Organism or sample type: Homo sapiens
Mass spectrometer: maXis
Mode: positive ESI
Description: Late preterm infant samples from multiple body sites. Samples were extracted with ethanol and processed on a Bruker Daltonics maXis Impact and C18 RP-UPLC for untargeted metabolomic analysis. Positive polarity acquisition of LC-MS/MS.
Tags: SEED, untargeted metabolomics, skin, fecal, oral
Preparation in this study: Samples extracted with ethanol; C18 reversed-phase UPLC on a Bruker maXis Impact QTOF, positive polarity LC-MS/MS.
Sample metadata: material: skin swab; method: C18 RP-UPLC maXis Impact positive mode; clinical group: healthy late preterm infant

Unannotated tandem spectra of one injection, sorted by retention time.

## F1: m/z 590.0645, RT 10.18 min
99.080 | 1.5; 117.090 | 1.5; 174.071 | 2.4; 175.070 | 2.0; 203.090 | 3.0; 204.092 | 2.2; 232.113 | 2.3; 249.058 | 1.4; 389.256 | 2.0; 447.294 | 2.3; 505.337 | 1.8; 558.019 | 1.3; 563.383 | 1.5; 590.065 | 100.0

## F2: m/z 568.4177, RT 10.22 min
79.066 | 12.4; 87.046 | 36.9; 99.080 | 35.5; 108.086 | 14.6; 115.075 | 47.0; 117.092 | 100.0; 118.097 | 11.2; 137.106 | 12.1; 157.122 | 24.6; 175.132 | 49.8; 233.174 | 18.1; 282.282 | 9.8; 309.227 | 8.3; 310.310 | 11.9

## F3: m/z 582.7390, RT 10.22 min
117.092 | 37.7; 313.197 | 37.3; 331.208 | 36.0; 351.222 | 31.1; 380.246 | 51.5; 389.252 | 100.0; 409.267 | 72.9; 438.287 | 72.2; 438.791 | 34.7; 447.293 | 94.0; 467.309 | 48.4; 496.333 | 39.4; 505.337 | 49.1; 558.018 | 46.2

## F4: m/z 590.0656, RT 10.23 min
155.076 | 2.0; 174.072 | 3.3; 203.092 | 3.7; 232.114 | 2.0; 233.109 | 1.1; 249.062 | 1.3; 307.103 | 1.6; 313.197 | 1.1; 365.142 | 1.1; 389.257 | 1.1; 447.296 | 2.7; 505.336 | 1.1; 563.378 | 1.9; 590.065 | 100.0

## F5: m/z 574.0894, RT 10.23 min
87.044 | 47.4; 99.080 | 37.0; 108.086 | 95.6; 115.075 | 64.6; 117.092 | 100.0; 137.106 | 48.1; 157.122 | 62.8; 166.128 | 36.4; 175.132 | 63.2; 331.210 | 35.8; 389.249 | 76.2; 447.294 | 78.7; 505.336 | 79.4; 563.378 | 46.2

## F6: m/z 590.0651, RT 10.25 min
117.092 | 1.3; 155.078 | 1.8; 174.071 | 2.8; 175.068 | 1.5; 232.114 | 2.4; 233.110 | 1.6; 249.063 | 2.5; 261.140 | 1.6; 262.133 | 1.2; 290.155 | 1.3; 389.249 | 1.8; 447.294 | 2.5; 563.383 | 1.2; 590.066 | 100.0

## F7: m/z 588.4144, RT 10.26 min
117.092 | 11.6; 155.080 | 11.6; 174.072 | 36.6; 175.070 | 12.8; 203.091 | 20.3; 204.090 | 10.5; 232.113 | 17.4; 249.063 | 23.6; 261.133 | 18.6; 409.272 | 9.1; 475.993 | 18.2; 558.016 | 100.0; 559.023 | 15.2; 586.051 | 30.4

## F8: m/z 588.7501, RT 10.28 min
155.078 | 25.6; 174.072 | 29.4; 203.090 | 17.9; 232.114 | 23.9; 233.109 | 11.0; 249.063 | 29.1; 261.132 | 12.8; 447.296 | 14.4; 455.990 | 12.0; 475.994 | 14.8; 505.336 | 17.9; 558.014 | 100.0; 559.016 | 14.0; 586.046 | 27.5

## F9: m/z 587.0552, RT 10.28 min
117.093 | 15.8; 174.073 | 22.9; 175.069 | 10.8; 203.091 | 17.5; 232.111 | 25.3; 233.112 | 16.0; 249.060 | 14.2; 380.251 | 12.6; 389.250 | 15.2; 409.275 | 14.6; 447.297 | 15.2; 455.983 | 12.4; 505.338 | 15.4; 558.018 | 100.0

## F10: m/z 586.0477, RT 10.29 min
117.091 | 43.7; 174.071 | 31.9; 232.115 | 34.9; 249.063 | 37.8; 380.246 | 40.6; 389.252 | 69.2; 409.269 | 68.2; 438.288 | 79.2; 447.294 | 80.8; 467.309 | 42.5; 496.329 | 31.2; 505.341 | 31.0; 558.016 | 100.0; 586.048 | 64.8

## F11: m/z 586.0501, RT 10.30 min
117.090 | 27.4; 174.072 | 26.5; 351.225 | 25.2; 380.249 | 48.0; 389.256 | 50.0; 409.268 | 48.8; 438.290 | 39.4; 438.790 | 26.9; 447.296 | 63.6; 467.309 | 29.0; 496.329 | 23.1; 496.833 | 24.6; 558.018 | 100.0; 586.048 | 45.2

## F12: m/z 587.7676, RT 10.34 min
87.045 | 21.5; 99.081 | 6.3; 108.087 | 8.6; 117.091 | 29.1; 157.123 | 11.4; 175.134 | 23.1; 389.257 | 6.7; 413.974 | 6.8; 455.983 | 8.4; 475.995 | 9.7; 481.229 | 7.8; 558.013 | 100.0; 559.015 | 9.1; 586.046 | 40.4

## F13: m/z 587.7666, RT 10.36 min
87.044 | 42.2; 99.081 | 21.4; 108.085 | 18.2; 115.075 | 44.6; 117.092 | 58.9; 157.122 | 36.8; 174.073 | 12.3; 175.134 | 26.7; 233.174 | 15.3; 476.000 | 22.6; 558.014 | 100.0; 559.015 | 12.3; 560.018 | 8.5; 586.051 | 46.5

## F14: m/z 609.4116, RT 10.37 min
174.073 | 1.8; 175.071 | 1.3; 203.091 | 2.9; 204.094 | 1.9; 233.114 | 1.6; 249.049 | 1.2; 261.134 | 2.1; 389.251 | 2.5; 445.281 | 1.5; 447.297 | 3.4; 467.311 | 1.6; 505.341 | 2.2; 563.375 | 2.1; 609.412 | 100.0

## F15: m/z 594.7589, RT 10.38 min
87.045 | 35.2; 99.081 | 29.7; 108.086 | 100.0; 115.076 | 57.6; 117.091 | 93.2; 137.106 | 33.8; 157.122 | 52.9; 166.127 | 33.9; 175.133 | 65.1; 233.173 | 33.3; 389.252 | 70.4; 447.295 | 79.8; 505.336 | 62.3; 563.374 | 59.1

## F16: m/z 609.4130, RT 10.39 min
117.091 | 1.6; 174.071 | 2.4; 175.069 | 1.4; 232.114 | 1.8; 249.068 | 1.5; 313.199 | 1.5; 380.246 | 1.4; 389.253 | 1.8; 447.292 | 1.7; 467.314 | 1.5; 481.233 | 1.5; 505.331 | 2.0; 563.377 | 1.8; 609.412 | 100.0

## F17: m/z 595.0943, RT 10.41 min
87.045 | 42.0; 99.082 | 27.3; 108.085 | 100.0; 115.076 | 49.0; 117.091 | 62.2; 137.106 | 47.7; 157.122 | 54.5; 175.133 | 72.3; 233.173 | 36.3; 331.208 | 24.8; 389.251 | 55.6; 447.292 | 76.6; 505.337 | 54.3; 563.377 | 48.5

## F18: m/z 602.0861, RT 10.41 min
117.091 | 61.2; 331.209 | 34.8; 351.227 | 40.7; 380.246 | 59.8; 389.251 | 86.1; 409.266 | 71.1; 409.770 | 35.8; 438.290 | 64.1; 438.790 | 40.3; 447.293 | 100.0; 467.310 | 60.4; 467.812 | 49.9; 505.335 | 66.5; 563.376 | 35.2

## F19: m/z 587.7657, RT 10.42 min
59.052 | 11.7; 79.063 | 9.5; 87.044 | 48.0; 99.081 | 38.9; 108.087 | 31.2; 115.075 | 44.9; 117.091 | 100.0; 118.092 | 10.7; 157.123 | 40.1; 175.133 | 60.4; 233.174 | 18.0; 475.988 | 13.9; 558.015 | 89.1; 586.045 | 25.8

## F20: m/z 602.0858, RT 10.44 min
117.091 | 43.9; 175.132 | 32.6; 313.197 | 46.0; 351.225 | 54.2; 371.242 | 35.7; 380.246 | 69.2; 389.251 | 100.0; 409.266 | 83.2; 438.287 | 80.6; 438.790 | 42.5; 447.292 | 95.0; 467.309 | 66.3; 496.331 | 42.1; 505.333 | 53.4

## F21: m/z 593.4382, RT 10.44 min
87.045 | 42.6; 99.080 | 25.8; 108.086 | 100.0; 115.075 | 33.1; 117.091 | 57.7; 137.107 | 39.5; 157.122 | 43.3; 166.127 | 25.2; 175.133 | 53.9; 233.175 | 34.7; 389.254 | 51.1; 447.294 | 62.4; 505.337 | 43.8; 563.377 | 35.5

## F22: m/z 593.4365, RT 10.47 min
87.045 | 52.1; 99.081 | 25.8; 108.086 | 100.0; 115.075 | 52.7; 117.091 | 77.6; 137.107 | 43.7; 157.122 | 52.4; 166.128 | 32.3; 175.133 | 61.2; 233.175 | 40.7; 389.251 | 65.3; 447.292 | 85.8; 505.335 | 69.8; 563.374 | 53.8

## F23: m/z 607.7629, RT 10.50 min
117.091 | 36.0; 161.082 | 32.6; 174.070 | 72.4; 175.069 | 45.6; 175.131 | 39.8; 203.094 | 45.3; 232.114 | 73.6; 261.132 | 40.8; 365.137 | 34.3; 389.251 | 100.0; 438.296 | 36.9; 447.290 | 54.9; 505.332 | 93.1; 563.369 | 46.3

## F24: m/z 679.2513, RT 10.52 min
337.104 | 51.9; 338.111 | 11.4; 365.137 | 100.0; 366.139 | 29.6; 367.143 | 5.7; 677.411 | 8.1

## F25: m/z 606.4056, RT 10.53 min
117.093 | 47.7; 174.071 | 72.1; 175.131 | 88.6; 232.111 | 63.0; 249.064 | 48.4; 261.111 | 43.8; 262.129 | 47.4; 313.198 | 43.5; 331.215 | 44.8; 365.145 | 54.2; 389.255 | 89.6; 438.289 | 66.9; 447.298 | 100.0; 563.379 | 71.8

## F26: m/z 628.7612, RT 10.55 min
115.075 | 2.6; 203.087 | 2.4; 231.108 | 2.4; 232.115 | 2.1; 286.886 | 4.2; 389.253 | 4.0; 438.287 | 4.4; 447.297 | 2.4; 505.347 | 2.6; 563.377 | 3.7; 621.410 | 2.8; 628.761 | 100.0

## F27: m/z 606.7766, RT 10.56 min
87.046 | 45.2; 99.083 | 57.0; 108.085 | 29.3; 115.076 | 49.4; 117.091 | 100.0; 157.120 | 38.9; 175.134 | 76.8; 203.092 | 48.7; 261.123 | 21.8; 389.251 | 26.9; 447.290 | 30.6; 496.331 | 24.0; 505.338 | 25.2; 525.859 | 26.2

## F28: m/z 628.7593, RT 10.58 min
174.071 | 3.3; 290.159 | 1.5; 313.203 | 1.5; 371.238 | 1.5; 389.257 | 1.8; 409.266 | 1.7; 438.279 | 1.5; 447.286 | 2.2; 496.333 | 1.7; 505.343 | 1.6; 563.375 | 2.8; 621.420 | 1.4; 625.036 | 1.5; 628.759 | 100.0

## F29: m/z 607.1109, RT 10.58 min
79.066 | 20.7; 87.044 | 45.3; 99.081 | 40.5; 108.087 | 26.2; 115.076 | 43.6; 117.091 | 100.0; 137.110 | 18.2; 157.123 | 53.2; 159.136 | 19.0; 174.072 | 14.1; 175.133 | 70.4; 232.116 | 20.3; 233.175 | 30.5; 409.264 | 14.5

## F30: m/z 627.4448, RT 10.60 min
155.077 | 5.0; 203.092 | 6.0; 232.113 | 4.9; 380.244 | 5.8; 389.252 | 7.9; 409.269 | 4.9; 438.292 | 6.8; 447.295 | 11.7; 505.334 | 9.1; 542.010 | 9.4; 563.378 | 7.4; 621.421 | 6.4; 624.032 | 100.0; 625.037 | 19.8

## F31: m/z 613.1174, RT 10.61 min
108.086 | 100.0; 115.075 | 36.3; 117.091 | 62.9; 137.107 | 42.1; 157.122 | 42.5; 166.128 | 51.2; 175.133 | 53.6; 233.173 | 39.4; 389.250 | 46.5; 447.295 | 43.4; 505.334 | 47.9; 563.379 | 39.0; 609.746 | 72.9; 610.083 | 49.8

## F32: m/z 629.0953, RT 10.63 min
117.090 | 1.4; 249.065 | 1.5; 380.242 | 1.5; 389.248 | 1.7; 409.268 | 2.0; 409.769 | 1.2; 438.289 | 1.9; 447.291 | 3.5; 467.313 | 1.6; 505.337 | 2.3; 563.377 | 2.3; 564.382 | 1.1; 621.421 | 2.5; 629.094 | 100.0

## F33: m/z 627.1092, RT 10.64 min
174.072 | 6.7; 203.091 | 7.2; 232.114 | 9.3; 380.246 | 6.3; 389.254 | 7.3; 409.268 | 8.4; 447.293 | 7.6; 505.334 | 8.7; 542.010 | 9.3; 563.376 | 10.4; 621.418 | 11.0; 623.033 | 8.1; 624.035 | 100.0; 625.037 | 10.2

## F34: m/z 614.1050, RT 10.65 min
87.044 | 42.3; 99.081 | 36.9; 108.086 | 100.0; 115.076 | 41.8; 117.091 | 83.1; 137.107 | 53.8; 157.122 | 45.8; 166.128 | 43.8; 175.133 | 54.4; 233.176 | 39.4; 389.253 | 56.5; 447.293 | 61.7; 505.337 | 55.2; 563.380 | 34.8

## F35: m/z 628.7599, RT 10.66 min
117.090 | 1.7; 174.073 | 2.0; 232.113 | 1.5; 380.245 | 2.1; 389.253 | 2.0; 409.267 | 2.2; 438.289 | 1.9; 447.295 | 2.6; 467.308 | 1.5; 496.334 | 1.4; 505.335 | 1.9; 563.377 | 2.0; 621.419 | 2.7; 628.760 | 100.0

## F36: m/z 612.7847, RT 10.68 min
87.045 | 43.8; 99.082 | 42.1; 108.086 | 100.0; 115.076 | 59.1; 117.092 | 88.1; 137.107 | 50.3; 157.122 | 74.4; 166.127 | 36.9; 175.134 | 66.0; 233.173 | 40.9; 389.251 | 61.7; 447.293 | 78.7; 505.336 | 56.9; 563.379 | 47.7

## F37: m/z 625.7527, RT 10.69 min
393.971 | 4.5; 475.995 | 4.1; 477.991 | 7.1; 540.006 | 13.7; 541.010 | 7.5; 558.017 | 5.0; 622.030 | 94.7; 623.033 | 100.0; 624.035 | 19.5

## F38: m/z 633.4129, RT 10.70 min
232.112 | 9.8; 249.063 | 11.2; 261.136 | 9.2; 286.884 | 12.2; 288.881 | 12.1; 481.244 | 10.0; 505.339 | 11.5; 563.373 | 14.6; 621.416 | 14.1; 629.427 | 19.7; 629.761 | 95.4; 630.096 | 100.0; 630.434 | 46.6; 633.418 | 22.8

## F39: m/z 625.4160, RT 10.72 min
477.990 | 4.6; 540.007 | 12.8; 558.018 | 4.4; 622.030 | 100.0; 623.032 | 25.5

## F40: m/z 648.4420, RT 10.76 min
175.137 | 3.8; 232.109 | 3.2; 337.104 | 77.3; 338.110 | 9.8; 380.244 | 4.5; 389.248 | 4.4; 409.265 | 4.9; 438.290 | 3.2; 447.301 | 3.8; 505.330 | 4.9; 563.380 | 4.0; 646.757 | 3.4; 648.441 | 100.0

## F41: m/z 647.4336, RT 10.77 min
261.136 | 6.3; 337.104 | 79.4; 338.109 | 7.9; 389.250 | 11.3; 408.755 | 4.8; 438.794 | 5.3; 445.276 | 5.9; 467.315 | 5.8; 496.331 | 5.5; 505.334 | 4.9; 525.360 | 5.5; 563.383 | 6.4; 621.417 | 6.0; 647.434 | 100.0

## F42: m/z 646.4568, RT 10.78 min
175.069 | 16.4; 203.090 | 19.0; 232.115 | 19.3; 261.134 | 20.2; 337.104 | 100.0; 389.253 | 32.3; 409.266 | 21.4; 438.293 | 14.5; 447.291 | 25.9; 466.300 | 21.6; 496.327 | 21.0; 505.329 | 19.3; 563.380 | 18.2; 621.412 | 19.3

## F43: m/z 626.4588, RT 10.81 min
541.011 | 9.8; 623.033 | 100.0; 624.035 | 25.6

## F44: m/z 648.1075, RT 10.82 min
115.077 | 2.2; 117.091 | 2.5; 174.071 | 2.1; 232.112 | 2.3; 337.105 | 17.6; 338.114 | 2.6; 389.254 | 2.3; 409.768 | 2.2; 438.287 | 3.1; 447.294 | 3.3; 505.339 | 2.1; 563.377 | 3.3; 621.422 | 3.1; 648.107 | 100.0

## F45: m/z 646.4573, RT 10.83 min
117.091 | 54.1; 203.094 | 50.9; 313.196 | 46.1; 337.103 | 100.0; 380.245 | 54.6; 389.248 | 81.1; 409.268 | 48.0; 438.291 | 52.3; 447.294 | 84.5; 467.310 | 86.8; 496.326 | 47.9; 505.340 | 73.0; 563.377 | 48.6; 621.418 | 80.5

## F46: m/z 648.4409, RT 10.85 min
337.104 | 9.7; 380.245 | 1.5; 389.251 | 2.7; 409.266 | 2.1; 438.289 | 2.3; 447.292 | 3.3; 467.310 | 2.8; 467.808 | 1.9; 496.332 | 2.2; 505.335 | 2.1; 563.380 | 2.6; 621.421 | 2.7; 622.418 | 1.6; 648.442 | 100.0

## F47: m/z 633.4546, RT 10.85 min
87.045 | 33.6; 108.086 | 100.0; 115.075 | 34.2; 117.091 | 64.2; 137.107 | 38.8; 157.121 | 55.3; 166.127 | 33.1; 175.133 | 79.0; 195.148 | 28.0; 233.172 | 44.2; 389.252 | 38.1; 447.293 | 72.9; 505.336 | 44.9; 621.419 | 33.6

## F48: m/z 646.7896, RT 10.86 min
117.089 | 32.8; 261.132 | 26.6; 337.107 | 100.0; 380.248 | 42.2; 389.249 | 66.2; 409.271 | 67.1; 438.290 | 50.4; 447.294 | 67.1; 467.309 | 36.7; 496.333 | 43.7; 505.334 | 48.4; 563.376 | 64.4; 621.418 | 75.5; 622.426 | 27.9

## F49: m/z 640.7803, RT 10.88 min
175.134 | 51.3; 380.245 | 77.4; 389.250 | 90.6; 409.266 | 100.0; 409.770 | 48.8; 438.287 | 94.8; 438.791 | 47.6; 447.296 | 87.4; 467.309 | 89.7; 467.811 | 54.0; 496.332 | 75.0; 505.332 | 48.1; 563.378 | 55.2; 638.424 | 49.7

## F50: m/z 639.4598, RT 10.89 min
175.133 | 43.6; 380.244 | 62.1; 389.250 | 79.4; 409.265 | 99.9; 438.290 | 92.1; 438.789 | 42.3; 447.293 | 100.0; 467.308 | 85.5; 467.810 | 41.7; 496.332 | 62.1; 505.334 | 60.1; 525.352 | 50.4; 563.378 | 41.5; 621.421 | 47.8

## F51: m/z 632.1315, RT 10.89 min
108.086 | 100.0; 115.076 | 52.9; 117.091 | 79.9; 137.106 | 39.7; 157.121 | 40.6; 166.128 | 32.9; 175.133 | 63.6; 389.252 | 45.0; 447.293 | 30.7; 505.335 | 36.8; 563.377 | 31.6; 621.419 | 33.0; 628.763 | 40.3; 629.094 | 40.9

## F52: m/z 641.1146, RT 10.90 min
117.091 | 55.4; 351.223 | 54.1; 371.240 | 35.7; 380.248 | 58.8; 389.251 | 75.0; 409.266 | 95.6; 409.771 | 32.3; 438.288 | 100.0; 438.788 | 46.0; 447.293 | 92.7; 467.311 | 75.5; 496.329 | 61.9; 505.337 | 63.8; 563.379 | 43.0

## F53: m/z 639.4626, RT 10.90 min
117.091 | 43.2; 175.134 | 40.2; 351.224 | 53.3; 380.247 | 56.0; 389.251 | 69.2; 409.266 | 96.3; 438.290 | 77.6; 438.791 | 45.4; 447.295 | 100.0; 467.310 | 80.7; 467.812 | 42.6; 496.331 | 51.4; 505.338 | 64.7; 621.418 | 45.0

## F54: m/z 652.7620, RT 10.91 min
117.091 | 6.4; 247.049 | 5.4; 337.106 | 89.0; 338.107 | 18.5; 389.253 | 5.4; 505.335 | 6.8; 563.377 | 9.8; 621.424 | 7.3; 648.446 | 6.4; 648.774 | 22.0; 649.111 | 100.0; 649.445 | 70.1; 649.781 | 18.4; 650.108 | 8.0

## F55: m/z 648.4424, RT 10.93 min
117.092 | 1.9; 313.198 | 1.8; 337.104 | 5.8; 380.246 | 2.6; 389.252 | 3.1; 409.266 | 2.5; 438.287 | 2.9; 447.291 | 3.6; 467.308 | 2.8; 496.332 | 2.2; 505.335 | 3.3; 563.376 | 2.5; 621.421 | 3.6; 648.442 | 100.0

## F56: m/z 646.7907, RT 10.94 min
117.091 | 44.8; 175.133 | 44.6; 337.107 | 52.6; 351.225 | 45.0; 380.248 | 44.8; 389.251 | 68.7; 409.269 | 81.2; 438.288 | 64.2; 447.295 | 77.6; 467.312 | 54.8; 496.328 | 50.0; 505.336 | 70.2; 563.378 | 76.6; 621.420 | 100.0

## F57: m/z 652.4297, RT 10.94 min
337.105 | 50.9; 338.108 | 5.8; 563.382 | 4.3; 648.441 | 9.7; 648.776 | 90.4; 649.111 | 100.0; 649.446 | 44.2; 649.778 | 13.4

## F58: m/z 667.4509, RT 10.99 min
99.081 | 4.2; 115.076 | 4.9; 174.072 | 4.8; 261.135 | 5.9; 365.141 | 6.5; 389.256 | 6.8; 409.269 | 4.2; 438.291 | 5.9; 447.297 | 4.4; 563.375 | 4.7; 621.417 | 5.1; 667.452 | 100.0

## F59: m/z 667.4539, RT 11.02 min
117.092 | 3.7; 233.107 | 2.4; 365.127 | 2.5; 389.254 | 4.4; 438.283 | 4.1; 447.286 | 3.8; 448.299 | 3.1; 466.298 | 2.4; 467.316 | 2.9; 467.810 | 3.7; 563.378 | 2.6; 619.407 | 2.5; 621.414 | 4.7; 667.452 | 100.0

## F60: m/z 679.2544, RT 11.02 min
270.872 | 4.4; 288.875 | 4.2; 337.104 | 39.4; 338.105 | 14.9; 365.136 | 100.0; 366.139 | 27.4; 677.414 | 4.4
